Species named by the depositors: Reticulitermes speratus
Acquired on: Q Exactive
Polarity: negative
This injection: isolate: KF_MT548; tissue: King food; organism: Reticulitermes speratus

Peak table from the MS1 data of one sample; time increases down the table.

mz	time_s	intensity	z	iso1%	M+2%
252.9174	1090	5.1e4	-	-	-
521.8165	1090	4.8e4	-	-	-
356.8325	1090	4.5e4	-	-	-
342.8564	1090	4.4e4	-	-	-
482.8147	1090	4.4e4	-	-	-
475.8131	1090	4.2e4	-	-	-
311.8536	1090	4.1e4	-	-	-
506.7833	1090	4.0e4	-	-	-
428.8281	1090	4.0e4	-	-	-
527.7927	1090	3.8e4	-	-	-
360.8832	1090	3.6e4	-	-	-
440.7950	1090	3.4e4	-	-	-
543.7673	1090	3.2e4	-	-	-
281.9516	1090	3.1e4	-	-	-
339.8595	1090	3.1e4	-	-	-
412.8550	1090	3.0e4	-	-	-
650.7355	1090	2.8e4	-	-	-
334.8820	1090	2.8e4	-	-	-
392.8732	1090	2.8e4	-	-	-
591.7647	1090	2.8e4	-	-	-
278.8543	1090	2.6e4	-	-	-
342.8265	1090	2.4e4	-	-	-
493.8222	1090	2.3e4	-	-	-
508.7821	1090	2.3e4	-	-	-
275.8812	1090	2.2e4	-	-	-
418.8487	1090	2.2e4	-	-	-
384.0574	1090	2.1e4	-	-	-
434.8218	1090	2.1e4	-	-	-
317.8822	1090	2.0e4	-	-	-
453.7923	1090	1.9e4	-	-	-
486.7914	1090	1.9e4	-	-	-
399.8569	1090	1.8e4	-	-	-
389.8781	1090	1.8e4	-	-	-
240.9036	1090	1.7e4	-	-	-
336.8805	1090	1.6e4	-	-	-
231.0070	1090	1.6e4	-	-	-
490.8116	1094	2.7e4	-	-	-
542.8254	1100	8.8e3	-	-	-
551.7833	1101	9.4e3	-	-	-
257.9555	1104	9.2e3	-	-	-
